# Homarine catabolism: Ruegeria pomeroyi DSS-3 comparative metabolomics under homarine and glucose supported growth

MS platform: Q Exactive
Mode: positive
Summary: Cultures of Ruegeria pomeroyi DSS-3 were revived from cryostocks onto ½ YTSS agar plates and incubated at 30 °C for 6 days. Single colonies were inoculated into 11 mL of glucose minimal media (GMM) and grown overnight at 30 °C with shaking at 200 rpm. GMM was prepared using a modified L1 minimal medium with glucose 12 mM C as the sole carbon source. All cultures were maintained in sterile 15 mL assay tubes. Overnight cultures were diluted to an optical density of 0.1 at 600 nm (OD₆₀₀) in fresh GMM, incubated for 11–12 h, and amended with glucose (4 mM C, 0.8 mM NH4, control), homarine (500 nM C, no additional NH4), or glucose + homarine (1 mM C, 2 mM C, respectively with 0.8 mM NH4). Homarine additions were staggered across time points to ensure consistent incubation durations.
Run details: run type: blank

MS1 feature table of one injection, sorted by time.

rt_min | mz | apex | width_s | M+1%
3.88 | 84.0562 | 1.3e5 | 4 | -
3.88 | 81.0454 | 1.3e5 | 13 | -
3.88 | 128.0820 | 1.2e5 | 4 | -
3.88 | 103.0870 | 1.2e5 | 4 | -
3.88 | 85.0767 | 1.2e5 | 4 | -
3.88 | 113.0713 | 9.5e4 | 4 | -
3.88 | 114.0665 | 9.5e4 | 4 | -
3.88 | 154.0976 | 8.6e4 | 6 | -
3.88 | 115.0869 | 6.8e4 | 6 | -
3.88 | 100.0510 | 6.3e4 | 4 | -
3.88 | 136.0870 | 6.3e4 | 6 | -
3.88 | 152.0819 | 6.3e4 | 6 | -
3.88 | 145.0972 | 6.2e4 | 4 | -
3.88 | 131.0816 | 6.2e4 | 4 | -
3.88 | 144.0768 | 6.2e4 | 6 | -
3.88 | 153.0772 | 5.3e4 | 4 | -
3.88 | 100.0398 | 4.5e4 | 112 | -
3.88 | 132.0769 | 4.0e4 | 7 | -
3.88 | 103.0507 | 3.7e4 | 6 | -
3.88 | 168.0769 | 2.6e4 | 10 | -
3.88 | 72.0451 | 2.5e4 | 18 | -
3.88 | 176.0924 | 2.4e4 | 11 | -
3.88 | 380.3370 | 1.8e4 | 105 | -
3.89 | 276.1078 | 1.8e4 | 20 | -
3.89 | 295.2100 | 1.6e4 | 78 | -
3.89 | 239.0888 | 1.5e4 | 5 | -
3.91 | 133.0633 | 2.1e4 | 6 | -
3.91 | 610.1837 | 1.9e4 | 66 | -
3.93 | 89.0603 | 1.4e4 | 60 | -
3.94 | 335.1576 | 1.6e4 | 62 | -
3.96 | 218.0727 | 2.1e4 | 28 | -
3.97 | 122.0715 | 1.5e5 | 4 | -
3.97 | 102.0666 | 1.4e5 | 4 | -
3.97 | 117.0661 | 1.3e5 | 4 | -
3.97 | 126.0664 | 1.2e5 | 4 | -
3.97 | 151.0972 | 1.1e5 | 4 | -
3.97 | 154.0975 | 1.1e5 | 6 | -
3.97 | 89.0715 | 1.0e5 | 4 | -
3.97 | 114.0665 | 9.8e4 | 4 | -
3.97 | 128.0820 | 9.3e4 | 4 | -
3.97 | 136.0870 | 9.1e4 | 5 | -
3.97 | 156.0769 | 8.5e4 | 12 | -
3.97 | 169.1084 | 8.3e4 | 14 | -
3.97 | 145.0972 | 8.1e4 | 4 | -
3.97 | 103.0870 | 8.0e4 | 4 | -
3.97 | 87.0923 | 7.7e4 | 4 | -
3.97 | 99.0670 | 7.1e4 | 9 | -
3.97 | 115.0869 | 6.4e4 | 5 | -
3.97 | 152.0819 | 6.1e4 | 6 | -
3.97 | 153.0772 | 6.1e4 | 4 | -
3.97 | 126.1028 | 5.7e4 | 5 | -
3.97 | 149.0823 | 5.4e4 | 7 | -
3.97 | 100.0510 | 5.1e4 | 4 | -
3.97 | 142.0611 | 5.1e4 | 8 | -
3.97 | 131.0817 | 4.7e4 | 5 | -
3.97 | 108.0560 | 4.6e4 | 4 | -
3.97 | 69.0455 | 4.2e4 | 25 | -
3.97 | 168.1132 | 4.1e4 | 9 | -
3.97 | 150.1026 | 3.9e4 | 6 | -
3.97 | 143.0815 | 3.4e4 | 4 | -
3.97 | 139.0503 | 3.0e4 | 23 | -
3.97 | 139.0866 | 2.7e4 | 6 | -
3.97 | 167.0815 | 1.6e4 | 14 | -
3.99 | 396.9160 | 2.0e4 | 106 | -
4.00 | 229.2356 | 2.7e4 | 40 | -
4.00 | 133.0635 | 2.4e4 | 10 | -
4.00 | 468.3895 | 1.5e4 | 30 | -
4.05 | 60.0582 | 7.7e4 | 46 | -
4.05 | 199.1805 | 2.0e4 | 121 | -
4.07 | 100.0762 | 1.6e5 | 37 | -
4.07 | 352.2594 | 1.7e4 | 43 | -
4.07 | 136.9709 | 1.5e4 | 31 | -
4.08 | 228.2322 | 1.6e5 | 77 | -
4.10 | 100.1125 | 1.1e5 | 105 | -
4.10 | 150.1126 | 7.2e4 | 9 | -
4.10 | 258.2792 | 2.2e4 | 38 | -
4.12 | 161.1285 | 9.3e4 | 7 | -
4.12 | 125.0963 | 1.5e4 | 46 | -
4.12 | 115.0756 | 1.4e4 | 9 | -
4.13 | 180.1211 | 9.6e4 | 9 | -
4.13 | 230.2478 | 8.7e4 | 69 | -
4.13 | 262.1244 | 2.5e4 | 44 | -
4.13 | 132.0446 | 2.4e4 | 8 | -
4.13 | 150.0883 | 2.2e4 | 9 | -
4.13 | 218.9365 | 2.0e4 | 74 | -
4.13 | 199.0803 | 1.7e4 | 29 | -
4.13 | 135.0665 | 1.6e4 | 8 | -
4.15 | 132.0777 | 4.2e4 | 9 | -
4.15 | 163.0945 | 3.0e4 | 9 | -
4.15 | 182.1343 | 2.9e4 | 9 | -
4.15 | 186.1853 | 2.5e4 | 87 | -
4.15 | 163.1168 | 2.3e4 | 10 | -
4.15 | 148.0952 | 1.7e4 | 46 | -
4.15 | 247.1653 | 1.7e4 | 70 | -
4.15 | 185.1537 | 1.6e4 | 11 | -
4.15 | 318.3002 | 1.4e4 | 75 | -
4.16 | 423.1826 | 2.0e4 | 79 | -
4.16 | 160.0969 | 1.8e4 | 108 | -
4.16 | 200.1645 | 1.8e4 | 13 | -
4.16 | 244.2021 | 1.7e4 | 9 | -
